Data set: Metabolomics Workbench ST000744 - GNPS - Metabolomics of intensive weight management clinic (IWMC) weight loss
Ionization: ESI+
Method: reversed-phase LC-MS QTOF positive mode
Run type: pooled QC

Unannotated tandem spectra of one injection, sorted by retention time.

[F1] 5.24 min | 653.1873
653.1903 : 999
636.3933 : 83
636.3756 : 107
636.3459 : 86
635.5702 : 41
526.4723 : 63
415.0425 : 45
301.1345 : 74
119.0839 : 98
59.0628 : 151

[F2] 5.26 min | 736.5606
736.5554 : 591
719.5097 : 20
678.5120 : 999
664.4545 : 24
618.2020 : 22
563.0689 : 21
551.0712 : 32
184.0728 : 165

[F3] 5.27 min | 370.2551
370.2563 : 999
361.7682 : 40
361.7467 : 40
361.2513 : 215
264.2609 : 47
262.2495 : 143
222.0189 : 98
180.9607 : 39
162.9450 : 272
118.9186 : 32

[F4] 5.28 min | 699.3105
697.5294 : 217
697.5092 : 124
682.3901 : 461
640.4971 : 357
640.4589 : 999
601.5197 : 461
601.4954 : 173
516.4830 : 347
516.4609 : 240
184.0735 : 864

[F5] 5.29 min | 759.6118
759.6076 : 271
701.5615 : 999
184.0724 : 206

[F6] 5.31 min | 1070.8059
1070.8093 : 999
1050.3180 : 14
812.0880 : 19
724.5551 : 18
723.5505 : 29
723.5283 : 26
721.0372 : 35
720.5228 : 78
680.3901 : 23
664.4858 : 17

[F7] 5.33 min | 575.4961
557.4877 : 82
413.2646 : 76
280.1652 : 964
279.1574 : 999
239.2408 : 76
206.0973 : 81
206.0871 : 310
205.0852 : 460
150.0257 : 254
149.0222 : 568

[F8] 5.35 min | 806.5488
806.5585 : 999
748.5480 : 27
747.4949 : 19
724.5449 : 58
706.4811 : 9
665.4749 : 18
661.4699 : 110
623.4985 : 20
185.0741 : 10
184.0726 : 111

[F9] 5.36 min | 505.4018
400.9734 : 176
340.9463 : 243
227.1434 : 496
59.0614 : 999

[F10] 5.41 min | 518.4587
518.4543 : 999
431.3597 : 191
431.3318 : 21
381.2945 : 120
264.2643 : 17
167.0698 : 40
159.0665 : 52
88.1198 : 62
88.1110 : 184

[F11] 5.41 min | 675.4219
675.4250 : 999
640.5067 : 16
615.1913 : 6
184.0718 : 226

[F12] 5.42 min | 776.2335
776.2345 : 999
741.1962 : 216
503.1084 : 185
445.1205 : 277
429.0892 : 248
371.1015 : 481
355.0706 : 428
341.0182 : 175
281.0512 : 195
223.0634 : 76
